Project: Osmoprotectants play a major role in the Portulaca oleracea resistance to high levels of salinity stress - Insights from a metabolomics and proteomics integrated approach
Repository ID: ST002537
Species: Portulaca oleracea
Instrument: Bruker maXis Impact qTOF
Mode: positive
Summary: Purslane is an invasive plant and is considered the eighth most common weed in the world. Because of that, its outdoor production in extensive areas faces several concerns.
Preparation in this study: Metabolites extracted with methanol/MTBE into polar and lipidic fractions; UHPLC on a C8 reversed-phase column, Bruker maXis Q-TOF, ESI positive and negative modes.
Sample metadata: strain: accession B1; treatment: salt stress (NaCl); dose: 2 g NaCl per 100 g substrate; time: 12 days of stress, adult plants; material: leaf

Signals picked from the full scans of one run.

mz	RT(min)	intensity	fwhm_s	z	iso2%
664.467	5.94	8.4e2	20	-	-
315.157	5.95	1.1e3	23	-	-
580.546	5.95	1.7e3	7	-	-
758.886	5.95	1.3e3	12	-	-
983.704	5.95	9.7e2	8	-	-
431.243	5.95	8.2e2	7	-	-
585.500	5.96	2.0e3	15	-	-
778.568	5.96	1.0e3	16	-	-
473.829	5.96	1.0e3	11	-	-
817.264	5.96	1.0e3	17	-	-
926.163	5.96	8.5e2	5	-	-
894.317	5.97	1.4e3	38	-	-
751.537	5.97	1.0e3	27	-	-
855.287	5.97	9.1e2	30	-	-
545.509	5.98	2.1e3	12	-	-
581.550	5.98	8.8e2	9	-	-
681.163	5.98	8.7e2	9	-	-
875.305	5.99	9.8e2	42	-	-
378.901	5.99	9.6e2	20	-	-
661.814	5.99	9.2e2	11	-	-
586.505	5.99	8.5e2	4	-	-
654.333	5.99	8.4e2	10	-	-
324.153	5.99	9.6e2	5	-	-
495.833	5.99	9.3e2	15	-	-
933.012	6.00	1.2e3	22	-	-
609.473	6.00	1.1e3	10	-	-
797.914	6.00	8.5e2	22	-	-
874.636	6.01	1.1e3	45	-	-
681.494	6.01	1.1e3	22	-	-
433.332	6.01	9.0e2	6	-	-
367.113	6.02	8.4e2	5	-	-
551.504	6.03	1.7e3	12	1	-
509.850	6.04	9.5e2	29	-	-
586.541	6.04	2.4e3	12	1	-
569.515	6.04	9.9e2	8	-	-
430.914	6.04	8.3e2	13	-	-
872.639	6.05	1.8e3	11	1	-
314.277	6.05	1.0e3	9	-	-
1012.728	6.06	1.1e3	13	-	-
1071.270	6.06	8.4e2	4	-	-
797.246	6.07	9.7e2	17	-	-
913.999	6.08	9.6e2	11	-	-
817.264	6.09	1.0e3	13	-	-
331.924	6.09	8.7e2	7	-	-
546.512	6.10	1.4e3	14	-	-
866.650	6.11	1.5e3	10	-	-
739.204	6.11	1.2e3	14	-	-
1013.228	6.11	1.1e3	23	-	-
894.653	6.11	9.4e2	3	-	-
406.331	6.11	9.0e2	8	-	-
777.899	6.12	1.0e3	24	-	-
1010.736	6.12	9.7e2	15	-	-
353.268	6.13	1.1e3	18	-	-
367.114	6.13	1.0e3	23	-	-
751.536	6.13	9.3e2	11	-	-
739.873	6.14	9.0e2	12	-	-
300.896	6.14	9.7e2	23	-	-
828.694	6.15	2.2e3	12	1	-
952.360	6.15	1.4e3	10	-	-
897.144	6.15	8.3e2	7	-	-
821.586	6.16	2.1e3	12	-	-
855.958	6.16	9.5e2	19	-	-
718.777	6.16	9.0e2	3	-	-
798.251	6.17	1.0e3	6	-	-
354.285	6.17	1.0e3	22	-	-
489.314	6.18	1.6e3	12	-	-
852.681	6.18	1.0e3	8	-	-
473.340	6.19	2.1e3	12	1	-
758.223	6.19	9.4e2	46	-	-
664.467	6.19	9.3e2	5	-	-
1070.768	6.19	9.3e2	19	-	-
800.656	6.21	1.3e3	24	1	-
933.346	6.21	8.4e2	14	-	-
359.316	6.22	1.0e3	11	-	-
322.952	6.23	2.2e3	2	-	-
839.102	6.23	8.3e2	35	-	-
550.630	6.24	9.1e2	20	-	-
377.328	6.24	9.0e2	8	-	-
595.531	6.25	1.3e3	10	-	-
453.785	6.26	2.4e3	1	-	-
379.015	6.26	2.2e3	4	-	-
577.520	6.26	1.9e3	8	1	-
336.930	6.26	1.8e3	4	-	-
339.291	6.26	1.8e3	12	-	-
485.812	6.26	1.6e3	2	-	-
531.852	6.26	1.6e3	4	-	-
495.836	6.26	1.6e3	3	-	-
336.967	6.26	1.6e3	3	-	-
513.844	6.26	1.4e3	2	-	-
320.900	6.26	1.3e3	2	-	-
388.256	6.26	1.2e3	149	-	-
509.850	6.26	1.2e3	16	-	-
337.974	6.26	1.1e3	3	-	-
345.136	6.26	9.5e2	23	-	-
635.490	6.27	1.6e3	7	-	-
952.692	6.27	1.4e3	34	-	-
810.080	6.27	1.2e3	26	-	-
875.640	6.27	9.1e2	8	-	-
324.153	6.27	8.6e2	11	-	-
654.334	6.27	8.5e2	2	-	-
546.513	6.28	1.7e3	11	-	-
822.590	6.28	1.3e3	16	-	-
758.566	6.28	9.9e2	4	-	-
910.676	6.29	2.3e3	12	-	-
758.886	6.29	1.2e3	64	-	-
962.690	6.29	1.1e3	10	1	-
720.191	6.30	1.1e3	23	3	-
315.157	6.31	8.2e2	2	-	-
911.679	6.32	1.7e3	13	-	-
331.925	6.32	1.0e3	11	-	-
925.663	6.34	9.3e2	22	-	-
868.122	6.34	8.6e2	32	-	-
563.540	6.34	1.4e3	11	-	-
897.144	6.34	1.0e3	27	-	-
453.786	6.34	1.0e3	2	-	-
781.060	6.34	9.7e2	10	-	-
662.150	6.34	8.7e2	12	-	-
430.913	6.36	1.2e3	26	-	-
353.267	6.36	9.2e2	8	-	-
300.896	6.37	1.1e3	11	-	-
431.242	6.37	9.6e2	15	-	-
1042.249	6.37	8.4e2	13	-	-
562.536	6.38	2.4e3	11	-	-
1521.975	6.38	1.1e3	44	-	-
438.380	6.38	9.2e2	7	-	-
582.552	6.40	1.1e3	10	-	-
787.672	6.41	1.2e3	15	-	-
971.706	6.42	1.1e3	36	-	-
719.858	6.42	1.0e3	21	-	-
308.194	6.42	9.2e2	4	-	-
664.465	6.42	8.6e2	16	-	-
797.250	6.42	8.1e2	3	-	-
972.043	6.43	8.5e2	5	-	-
933.347	6.44	9.5e2	4	-	-
700.511	6.44	8.9e2	7	3	-
817.262	6.44	1.1e3	11	-	-
955.186	6.44	9.6e2	46	-	-
984.709	6.44	8.2e2	3	-	-
835.939	6.45	1.4e3	8	-	-
803.586	6.46	1.3e3	18	-	-
933.012	6.46	8.4e2	8	-	-
792.627	6.46	8.2e2	12	-	-
830.554	6.47	1.0e3	15	-	-
983.705	6.47	1.0e3	34	-	-
758.562	6.47	9.5e2	6	-	-
765.618	6.48	1.8e3	6	-	-
747.608	6.49	2.3e3	8	-	-
809.583	6.49	1.1e3	44	-	-
718.780	6.49	1.0e3	2	-	-
816.595	6.50	1.0e3	3	-	-
681.495	6.50	9.5e2	19	-	-
758.554	6.50	9.4e2	5	-	-
378.901	6.50	8.2e2	6	-	-
768.639	6.51	1.3e3	14	-	-
829.555	6.51	1.2e3	14	-	-
407.367	6.51	1.0e3	8	-	-
762.309	6.51	9.6e2	5	-	-
1010.403	6.52	8.2e2	3	-	-
831.556	6.52	8.1e2	11	-	-
855.959	6.53	1.1e3	10	-	-
613.495	6.53	8.7e2	3	-	-
836.611	6.54	1.1e3	26	-	-
828.549	6.54	1.1e3	14	-	-
838.600	6.54	1.0e3	50	-	-
770.644	6.54	1.8e3	16	-	-
933.013	6.54	1.1e3	7	-	-
778.568	6.54	9.4e2	5	-	-
512.415	6.55	8.6e2	3	-	-
771.647	6.57	1.1e3	20	-	-
925.664	6.57	1.0e3	17	-	-
952.358	6.57	9.9e2	21	3	-
797.247	6.57	8.6e2	8	-	-
468.391	6.58	1.3e3	35	-	-
758.562	6.58	1.1e3	10	-	-
661.815	6.58	9.4e2	11	-	-
822.595	6.59	1.1e3	20	-	-
1030.084	6.59	8.2e2	2	-	-
923.014	6.60	1.3e3	211	-	-
984.208	6.60	8.8e2	16	-	-
542.464	6.60	8.1e2	9	-	-
324.153	6.62	1.4e3	20	-	-
603.537	6.62	1.2e3	12	-	-
1010.736	6.62	8.7e2	4	-	-
446.436	6.62	8.2e2	2	-	-
337.274	6.63	1.4e3	9	-	-
345.133	6.63	1.1e3	2	-	-
972.042	6.63	1.1e3	25	-	-
359.317	6.63	1.0e3	16	-	-
429.402	6.63	9.2e2	2	-	-
810.080	6.63	8.8e2	13	-	-
835.940	6.64	1.0e3	6	-	-
739.539	6.64	1.2e3	146	-	-
777.899	6.64	1.0e3	16	-	-
341.306	6.65	2.0e3	13	-	-
604.839	6.65	9.0e2	5	-	-
855.667	6.66	1.1e3	19	-	-
780.558	6.66	1.0e3	26	-	-
747.800	6.66	9.7e2	5	-	-
297.243	6.66	9.6e2	14	-	-
471.870	6.67	2.4e3	2	-	-
